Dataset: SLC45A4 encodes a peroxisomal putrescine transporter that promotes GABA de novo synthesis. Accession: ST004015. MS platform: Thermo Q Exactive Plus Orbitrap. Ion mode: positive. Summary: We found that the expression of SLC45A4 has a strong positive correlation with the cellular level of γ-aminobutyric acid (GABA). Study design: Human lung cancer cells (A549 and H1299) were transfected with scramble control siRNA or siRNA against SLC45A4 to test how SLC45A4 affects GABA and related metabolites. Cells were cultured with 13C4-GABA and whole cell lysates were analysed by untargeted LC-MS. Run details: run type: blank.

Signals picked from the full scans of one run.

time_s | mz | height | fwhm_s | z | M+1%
449 | 123.085 | 3.1e4 | 37 | - | -
449 | 331.002 | 2.4e4 | 92 | - | -
449 | 251.046 | 2.5e4 | 78 | - | -
450 | 167.118 | 2.0e4 | 3 | - | -
451 | 239.665 | 3.1e4 | 20 | - | -
451 | 85.042 | 2.6e4 | 6 | - | -
451 | 324.201 | 2.1e4 | 16 | - | -
451 | 227.211 | 2.4e4 | 25 | - | -
451 | 422.289 | 2.1e4 | 18 | - | -
452 | 238.937 | 3.3e4 | 84 | - | -
452 | 182.138 | 2.5e4 | 76 | - | -
453 | 367.237 | 2.3e4 | 87 | - | -
453 | 244.263 | 2.2e4 | 45 | - | -
455 | 84.064 | 2.3e4 | 59 | - | -
455 | 85.042 | 2.0e4 | 4 | - | -
457 | 238.943 | 2.9e4 | 72 | - | -
457 | 417.376 | 2.0e4 | 6 | - | -
457 | 203.091 | 3.7e4 | 189 | - | -
457 | 91.054 | 2.1e4 | 5 | - | -
458 | 324.237 | 2.4e4 | 52 | - | -
458 | 162.907 | 4.2e4 | 72 | - | -
458 | 215.125 | 2.7e4 | 33 | - | -
458 | 141.138 | 2.1e4 | 7 | - | -
460 | 304.284 | 2.1e4 | 35 | - | -
461 | 245.042 | 2.1e4 | 3 | - | -
463 | 249.206 | 2.3e4 | 71 | - | -
463 | 197.960 | 4.4e4 | 90 | - | -
464 | 224.128 | 3.8e4 | 222 | - | -
464 | 296.170 | 2.3e4 | 59 | - | -
464 | 279.093 | 2.1e4 | 9 | - | -
464 | 141.091 | 2.1e4 | 39 | - | -
464 | 532.160 | 2.1e4 | 2 | - | -
465 | 233.078 | 2.7e4 | 80 | - | -
465 | 186.995 | 2.6e4 | 66 | - | -
467 | 85.042 | 2.1e4 | 10 | - | -
467 | 112.095 | 2.1e4 | 6 | - | -
470 | 243.083 | 2.4e4 | 32 | - | -
471 | 147.076 | 4.0e4 | 18 | - | -
471 | 229.235 | 2.4e4 | 84 | - | -
472 | 388.253 | 2.1e4 | 3 | - | -
473 | 177.148 | 2.4e4 | 76 | - | -
473 | 423.945 | 2.2e4 | 42 | - | -
473 | 198.112 | 2.1e4 | 22 | - | -
475 | 222.149 | 2.1e4 | 18 | - | -
476 | 203.995 | 2.3e4 | 53 | - | -
477 | 91.055 | 2.1e4 | 20 | - | -
477 | 169.126 | 2.2e4 | 20 | - | -
478 | 308.206 | 2.1e4 | 9 | - | -
479 | 85.041 | 2.2e4 | 4 | - | -
484 | 167.055 | 2.1e4 | 11 | - | -
484 | 154.122 | 2.0e4 | 22 | - | -
484 | 176.023 | 2.1e4 | 12 | - | -
485 | 402.210 | 2.8e4 | 104 | - | -
485 | 91.055 | 2.2e4 | 11 | - | -
487 | 342.238 | 3.1e4 | 108 | - | -
487 | 185.080 | 2.0e4 | 10 | - | -
487 | 256.263 | 2.2e4 | 8 | - | -
489 | 445.383 | 3.5e4 | 105 | - | -
489 | 341.941 | 3.1e4 | 135 | - | -
490 | 218.154 | 2.2e4 | 22 | - | -
491 | 373.175 | 3.7e4 | 102 | - | -
491 | 85.042 | 2.5e4 | 5 | - | -
491 | 144.175 | 2.0e4 | 3 | - | -
491 | 266.196 | 2.6e4 | 119 | - | -
493 | 119.126 | 2.1e4 | 11 | - | -
493 | 218.138 | 2.3e4 | 23 | - | -
494 | 153.090 | 3.1e4 | 146 | - | -
494 | 307.247 | 2.1e4 | 22 | - | -
495 | 244.263 | 2.2e4 | 19 | - | -
495 | 423.945 | 2.1e4 | 9 | - | -
495 | 193.002 | 3.3e4 | 94 | - | -
496 | 286.248 | 3.8e4 | 106 | - | -
496 | 256.263 | 2.1e4 | 6 | - | -
497 | 184.096 | 2.4e4 | 27 | - | -
497 | 309.282 | 2.6e4 | 113 | - | -
499 | 335.181 | 4.6e4 | 100 | - | -
499 | 80.050 | 3.0e4 | 217 | - | -
499 | 304.284 | 2.5e4 | 54 | - | -
499 | 179.118 | 2.1e4 | 4 | - | -
500 | 423.945 | 2.0e4 | 7 | - | -
501 | 302.243 | 2.6e4 | 62 | - | -
501 | 84.064 | 2.1e4 | 10 | - | -
501 | 209.138 | 2.2e4 | 8 | - | -
503 | 326.998 | 2.4e4 | 36 | - | -
503 | 141.091 | 2.2e4 | 41 | - | -
503 | 198.112 | 2.3e4 | 19 | - | -
504 | 286.201 | 2.3e4 | 34 | - | -
504 | 202.994 | 2.5e4 | 69 | - | -
504 | 162.112 | 2.1e4 | 4 | - | -
504 | 452.321 | 2.0e4 | 5 | - | -
505 | 388.253 | 2.2e4 | 41 | - | -
505 | 85.042 | 2.1e4 | 2 | - | -
505 | 139.988 | 2.0e4 | 4 | - | -
506 | 141.138 | 2.2e4 | 3 | - | -
506 | 286.942 | 2.1e4 | 12 | - | -
506 | 85.042 | 2.0e4 | 2 | - | -
506 | 344.227 | 3.1e4 | 740 | - | -
507 | 117.066 | 3.4e4 | 226 | - | -
507 | 114.055 | 2.4e4 | 14 | - | -
507 | 109.101 | 2.2e4 | 28 | - | -
507 | 295.158 | 2.0e4 | 12 | - | -
508 | 169.126 | 2.4e4 | 40 | - | -
508 | 209.153 | 2.1e4 | 7 | - | -
509 | 301.983 | 2.1e4 | 24 | - | -
509 | 283.008 | 3.1e4 | 88 | - | -
510 | 85.042 | 2.3e4 | 8 | - | -
510 | 229.198 | 2.1e4 | 3 | - | -
510 | 173.078 | 2.3e4 | 40 | - | -
512 | 396.932 | 2.3e4 | 10 | - | -
512 | 380.253 | 2.1e4 | 11 | - | -
513 | 123.085 | 2.1e4 | 21 | - | -
514 | 256.984 | 2.3e4 | 4 | - | -
514 | 248.169 | 2.1e4 | 18 | - | -
514 | 189.018 | 2.8e4 | 102 | - | -
514 | 340.021 | 2.2e4 | 27 | - | -
514 | 226.072 | 2.1e4 | 8 | - | -
515 | 186.043 | 3.4e4 | 63 | - | -
515 | 138.055 | 2.3e4 | 42 | - | -
515 | 204.123 | 2.1e4 | 25 | - | -
515 | 164.092 | 2.3e4 | 31 | - | -
515 | 413.969 | 2.3e4 | 23 | - | -
515 | 152.070 | 2.7e4 | 188 | - | -
515 | 392.348 | 2.2e4 | 9 | - | -
516 | 227.069 | 2.9e4 | 59 | - | -
516 | 198.112 | 2.5e4 | 6 | - | -
516 | 372.942 | 2.2e4 | 23 | - | -
516 | 186.995 | 2.0e4 | 11 | - | -
516 | 397.991 | 2.5e4 | 27 | - | -
516 | 222.148 | 2.2e4 | 4 | - | -
516 | 91.054 | 2.1e4 | 13 | - | -
517 | 73.077 | 2.4e4 | 17 | - | -
517 | 359.991 | 3.4e4 | 43 | - | -
517 | 249.206 | 2.0e4 | 13 | - | -
518 | 254.159 | 2.1e4 | 9 | - | -
518 | 358.012 | 3.6e4 | 54 | - | -
518 | 165.091 | 2.1e4 | 4 | - | -
519 | 101.108 | 2.2e4 | 17 | - | -
519 | 459.938 | 2.1e4 | 16 | - | -
519 | 457.959 | 4.6e4 | 31 | - | -
519 | 440.002 | 4.8e4 | 39 | - | -
520 | 139.988 | 2.2e4 | 4 | - | -
521 | 167.055 | 2.6e4 | 53 | - | -
521 | 380.997 | 2.2e4 | 33 | - | -
521 | 229.198 | 2.2e4 | 5 | - | -
521 | 282.013 | 3.9e4 | 37 | - | -
521 | 237.978 | 3.4e4 | 125 | - | -
522 | 257.959 | 3.2e4 | 91 | - | -
522 | 85.041 | 2.3e4 | 5 | - | -
522 | 158.972 | 2.2e4 | 11 | - | -
522 | 141.102 | 2.1e4 | 9 | - | -
522 | 130.097 | 2.1e4 | 16 | - | -
523 | 128.082 | 2.5e4 | 103 | - | -
523 | 155.118 | 2.1e4 | 23 | - | -
524 | 354.941 | 2.8e4 | 60 | - | -
525 | 137.025 | 2.3e4 | 10 | - | -
525 | 85.041 | 2.3e4 | 8 | - | -
525 | 226.072 | 2.2e4 | 5 | - | -
525 | 238.180 | 2.1e4 | 3 | - | -
526 | 596.903 | 2.0e4 | 11 | - | -
526 | 180.109 | 4.7e4 | 94 | - | -
526 | 157.974 | 3.0e4 | 94 | - | -
526 | 75.100 | 2.6e4 | 99 | - | -
526 | 324.237 | 2.1e4 | 4 | - | -
527 | 112.979 | 3.8e4 | 108 | - | -
528 | 196.952 | 2.9e4 | 63 | - | -
528 | 184.097 | 2.1e4 | 9 | - | -
528 | 115.118 | 2.7e4 | 53 | - | -
528 | 202.026 | 2.4e4 | 42 | - | -
529 | 342.960 | 2.5e4 | 55 | - | -
529 | 165.091 | 2.0e4 | 4 | - | -
529 | 497.959 | 2.5e4 | 37 | - | -
529 | 116.986 | 4.4e4 | 56 | - | -
530 | 76.076 | 2.5e4 | 116 | - | -
531 | 117.114 | 4.0e4 | 94 | - | -
531 | 186.148 | 2.2e4 | 4 | - | -
531 | 143.118 | 2.4e4 | 45 | - | -
532 | 185.045 | 2.8e4 | 50 | - | -
532 | 337.983 | 4.2e4 | 243 | - | -
532 | 296.242 | 2.3e4 | 45 | - | -
532 | 141.091 | 2.2e4 | 12 | - | -
532 | 85.042 | 2.1e4 | 7 | - | -
533 | 88.051 | 2.3e4 | 46 | - | -
533 | 304.284 | 2.2e4 | 4 | - | -
534 | 388.253 | 2.1e4 | 3 | - | -
534 | 91.053 | 2.1e4 | 16 | - | -
534 | 181.981 | 4.0e4 | 59 | - | -
534 | 232.657 | 3.4e4 | 62 | - | -
534 | 133.076 | 2.2e4 | 7 | - | -
534 | 85.042 | 2.2e4 | 4 | - | -
534 | 130.097 | 2.1e4 | 3 | - | -
535 | 187.107 | 2.5e4 | 53 | - | -
536 | 141.998 | 3.0e4 | 66 | - | -
536 | 229.235 | 2.1e4 | 17 | - | -
537 | 520.917 | 3.1e4 | 48 | - | -
537 | 302.243 | 2.1e4 | 3 | - | -
538 | 141.138 | 2.8e4 | 62 | - | -
538 | 238.180 | 2.2e4 | 8 | - | -
538 | 156.149 | 2.7e4 | 72 | - | -
538 | 94.071 | 2.2e4 | 3 | - | -
538 | 183.101 | 2.1e4 | 9 | - | -
539 | 347.959 | 2.1e4 | 6 | - | -
540 | 116.126 | 2.5e4 | 83 | - | -
540 | 423.944 | 2.4e4 | 36 | - | -
540 | 73.077 | 2.2e4 | 28 | - | -
540 | 362.982 | 2.8e4 | 44 | - | -
540 | 248.169 | 2.3e4 | 33 | - | -
541 | 219.017 | 4.4e4 | 56 | - | -
541 | 169.126 | 2.1e4 | 13 | - | -
541 | 162.091 | 2.1e4 | 8 | - | -
542 | 173.078 | 3.8e4 | 37 | - | -
543 | 137.025 | 2.1e4 | 9 | - | -
543 | 486.996 | 2.7e4 | 36 | - | -
543 | 197.992 | 2.2e4 | 10 | - | -
543 | 155.118 | 2.1e4 | 11 | - | -
543 | 302.243 | 2.1e4 | 5 | - | -
543 | 398.895 | 2.1e4 | 15 | - | -
544 | 380.997 | 2.1e4 | 4 | - | -
544 | 130.123 | 2.1e4 | 10 | - | -
545 | 245.042 | 4.2e4 | 59 | - | -
545 | 249.001 | 2.6e4 | 48 | - | -
545 | 202.993 | 2.0e4 | 6 | - | -
546 | 357.919 | 2.9e4 | 110 | - | -
546 | 398.988 | 2.6e4 | 51 | - | -
546 | 84.081 | 2.4e4 | 65 | - | -
547 | 578.959 | 3.4e4 | 38 | - | -
547 | 542.965 | 2.1e4 | 6 | - | -
547 | 204.226 | 2.6e4 | 28 | - | -
547 | 85.042 | 2.6e4 | 8 | - | -
547 | 301.212 | 2.3e4 | 7 | - | -
547 | 141.091 | 2.1e4 | 7 | - | -
548 | 362.928 | 3.4e4 | 49 | - | -
548 | 323.002 | 3.3e4 | 50 | - | -
548 | 165.001 | 2.2e4 | 3 | - | -
549 | 265.176 | 3.4e4 | 86 | - | -
549 | 304.007 | 2.4e4 | 14 | - | -
549 | 202.143 | 2.2e4 | 16 | - | -
550 | 273.167 | 2.8e4 | 34 | - | -
550 | 222.148 | 2.2e4 | 5 | - | -
550 | 85.042 | 2.2e4 | 5 | - | -
550 | 91.053 | 2.1e4 | 4 | - | -
550 | 157.083 | 2.9e4 | 32 | - | -
550 | 119.126 | 2.6e4 | 64 | - | -
551 | 200.004 | 3.1e4 | 99 | - | -
551 | 176.023 | 2.4e4 | 63 | - | -
551 | 160.181 | 2.9e4 | 44 | - | -
551 | 526.934 | 2.1e4 | 16 | - | -
551 | 98.097 | 2.1e4 | 28 | - | -
552 | 421.973 | 4.3e4 | 42 | - | -
552 | 411.009 | 2.2e4 | 20 | - | -
553 | 444.931 | 3.0e4 | 42 | - | -
553 | 167.055 | 2.1e4 | 7 | - | -
554 | 365.135 | 2.5e4 | 29 | - | -
554 | 112.076 | 2.2e4 | 2 | - | -
554 | 602.920 | 2.6e4 | 10 | - | -
554 | 584.976 | 3.1e4 | 35 | - | -
554 | 536.948 | 2.2e4 | 5 | - | -
554 | 279.093 | 2.1e4 | 5 | - | -
554 | 202.027 | 2.1e4 | 5 | - | -
555 | 436.944 | 2.5e4 | 35 | - | -
555 | 175.119 | 2.1e4 | 14 | - | -
555 | 359.991 | 2.1e4 | 8 | - | -
555 | 75.100 | 2.8e4 | 61 | - | -
555 | 304.007 | 2.2e4 | 7 | - | -
556 | 125.107 | 2.2e4 | 48 | - | -
557 | 128.082 | 2.3e4 | 59 | - | -
557 | 102.034 | 3.5e4 | 114 | - | -
557 | 296.242 | 2.1e4 | 2 | - | -
557 | 114.055 | 2.1e4 | 45 | - | -
558 | 266.974 | 3.0e4 | 47 | - | -
558 | 85.042 | 2.1e4 | 4 | - | -
559 | 147.162 | 2.4e4 | 32 | - | -
559 | 204.123 | 2.0e4 | 4 | - | -
561 | 249.206 | 2.1e4 | 10 | - | -
561 | 345.987 | 2.8e4 | 41 | - | -
561 | 85.042 | 2.3e4 | 6 | - | -
562 | 318.947 | 2.4e4 | 29 | - | -
563 | 101.108 | 2.6e4 | 50 | - | -
563 | 91.441 | 4.5e4 | 19 | - | -
563 | 360.958 | 3.2e4 | 49 | - | -
563 | 127.123 | 2.1e4 | 21 | - | -
564 | 204.123 | 2.1e4 | 18 | - | -
564 | 408.937 | 2.1e4 | 8 | - | -
566 | 91.055 | 2.1e4 | 13 | - | -
566 | 112.095 | 2.8e4 | 101 | - | -
567 | 130.097 | 2.2e4 | 21 | - | -
567 | 78.956 | 2.1e4 | 13 | - | -
568 | 267.171 | 2.0e4 | 11 | - | -
569 | 111.056 | 3.6e4 | 989 | - | -
569 | 184.920 | 2.1e4 | 16 | - | -
570 | 374.062 | 3.0e4 | 52 | - | -
570 | 480.898 | 2.2e4 | 9 | - | -
570 | 102.034 | 2.3e4 | 8 | - | -
570 | 304.284 | 2.2e4 | 25 | - | -
570 | 248.185 | 2.1e4 | 18 | - | -
571 | 138.055 | 2.5e4 | 86 | - | -
571 | 210.133 | 2.7e4 | 194 | - | -
572 | 347.959 | 2.6e4 | 31 | - | -
572 | 355.259 | 2.1e4 | 29 | - | -
573 | 85.041 | 2.3e4 | 6 | - | -
573 | 109.101 | 2.2e4 | 51 | - | -
573 | 164.092 | 2.3e4 | 53 | - | -
574 | 95.086 | 2.4e4 | 20 | - | -
574 | 408.285 | 2.3e4 | 70 | - | -
575 | 85.042 | 2.2e4 | 4 | - | -
575 | 307.945 | 2.1e4 | 7 | - | -
575 | 319.879 | 2.9e4 | 19 | - | -
575 | 341.861 | 2.7e4 | 12 | - | -
575 | 324.237 | 2.1e4 | 4 | - | -
576 | 279.914 | 3.9e4 | 14 | - | -
576 | 360.906 | 3.4e4 | 18 | - | -
576 | 218.138 | 2.3e4 | 53 | - | -
576 | 328.833 | 2.2e4 | 8 | - | -
577 | 404.819 | 2.1e4 | 8 | - | -
577 | 372.065 | 3.1e4 | 75 | - | -
577 | 382.837 | 2.9e4 | 22 | - | -
578 | 198.149 | 2.4e4 | 193 | - | -
578 | 85.042 | 2.5e4 | 2 | - | -
578 | 286.201 | 2.5e4 | 95 | - | -
578 | 318.947 | 2.3e4 | 4 | - | -
579 | 264.180 | 2.2e4 | 13 | - | -
579 | 329.243 | 2.1e4 | 6 | - | -
579 | 193.002 | 2.0e4 | 5 | - | -
580 | 398.895 | 2.4e4 | 28 | - | -
581 | 183.965 | 3.3e4 | 77 | - | -
581 | 224.881 | 2.2e4 | 16 | - | -
581 | 85.041 | 2.3e4 | 6 | - | -
582 | 422.289 | 2.6e4 | 152 | - | -
582 | 102.034 | 2.3e4 | 23 | - | -
582 | 267.171 | 2.4e4 | 17 | - | -
583 | 240.956 | 2.8e4 | 67 | - | -
583 | 342.878 | 2.4e4 | 43 | - | -
583 | 264.845 | 3.2e4 | 23 | - | -
583 | 180.894 | 3.1e4 | 86 | - | -
583 | 223.058 | 2.1e4 | 20 | - | -
584 | 177.148 | 2.4e4 | 93 | - | -
584 | 187.107 | 2.3e4 | 28 | - | -
585 | 157.083 | 2.1e4 | 16 | - | -
585 | 289.248 | 2.4e4 | 48 | - | -
585 | 167.118 | 2.2e4 | 23 | - | -
585 | 118.069 | 2.2e4 | 6 | - | -
586 | 134.966 | 3.7e4 | 61 | - | -
587 | 248.185 | 2.7e4 | 46 | - | -
587 | 182.139 | 2.7e4 | 47 | - | -
587 | 380.253 | 2.3e4 | 26 | - | -
587 | 437.345 | 3.0e4 | 91 | - | -
587 | 312.253 | 2.1e4 | 10 | - | -
587 | 270.279 | 2.0e4 | 12 | - | -
588 | 91.441 | 2.5e4 | 2 | - | -
588 | 314.937 | 2.3e4 | 35 | - | -
588 | 132.077 | 2.1e4 | 22 | - | -
589 | 273.253 | 3.7e4 | 74 | - | -
589 | 229.235 | 2.4e4 | 97 | - | -
589 | 350.217 | 3.0e4 | 65 | - | -
589 | 91.055 | 2.3e4 | 25 | - | -
589 | 85.042 | 2.3e4 | 8 | - | -
590 | 130.123 | 2.4e4 | 115 | - | -
590 | 464.373 | 2.3e4 | 44 | - | -
590 | 362.928 | 2.1e4 | 19 | - | -
590 | 323.189 | 2.1e4 | 12 | - | -
591 | 323.002 | 2.1e4 | 4 | - | -
592 | 239.665 | 2.1e4 | 6 | - | -
593 | 185.117 | 2.8e4 | 211 | - | -
593 | 123.085 | 2.6e4 | 75 | - | -
594 | 85.042 | 2.4e4 | 7 | - | -
594 | 432.387 | 2.7e4 | 80 | - | -
594 | 147.076 | 2.4e4 | 61 | - | -
595 | 183.102 | 2.6e4 | 103 | - | -
595 | 285.188 | 3.0e4 | 193 | - | -
595 | 95.086 | 2.2e4 | 21 | - | -
595 | 295.158 | 2.1e4 | 37 | - | -
596 | 267.195 | 2.1e4 | 12 | - | -
596 | 198.112 | 2.2e4 | 73 | - | -
596 | 249.169 | 2.7e4 | 509 | - | -
596 | 211.002 | 2.3e4 | 37 | - | -
597 | 141.091 | 2.5e4 | 145 | - | -
598 | 167.169 | 2.8e4 | 112 | - | -
598 | 238.180 | 2.5e4 | 188 | - | -
598 | 273.960 | 2.1e4 | 31 | - | -
599 | 229.198 | 3.1e4 | 72 | - | -
599 | 156.077 | 3.0e4 | 147 | - | -
599 | 189.073 | 2.9e4 | 91 | - | -
599 | 380.253 | 2.1e4 | 2 | - | -
600 | 251.979 | 4.4e4 | 64 | - | -
600 | 85.041 | 2.1e4 | 3 | - | -
601 | 235.117 | 2.1e4 | 4 | - | -
602 | 174.112 | 2.8e4 | 314 | - | -
602 | 209.153 | 2.8e4 | 125 | - | -
602 | 112.076 | 2.5e4 | 220 | - | -
602 | 85.042 | 2.3e4 | 4 | - | -
603 | 218.154 | 2.3e4 | 9 | - | -
603 | 88.051 | 2.2e4 | 41 | - | -
604 | 101.108 | 2.2e4 | 52 | - | -
604 | 246.170 | 2.6e4 | 76 | - | -
604 | 239.665 | 2.2e4 | 4 | - | -
605 | 168.138 | 2.1e4 | 10 | - | -
606 | 230.175 | 2.4e4 | 35 | - | -
606 | 267.171 | 2.2e4 | 40 | - | -
606 | 232.934 | 3.4e4 | 77 | - | -
606 | 266.174 | 2.4e4 | 98 | - | -
606 | 102.034 | 2.4e4 | 4 | - | -
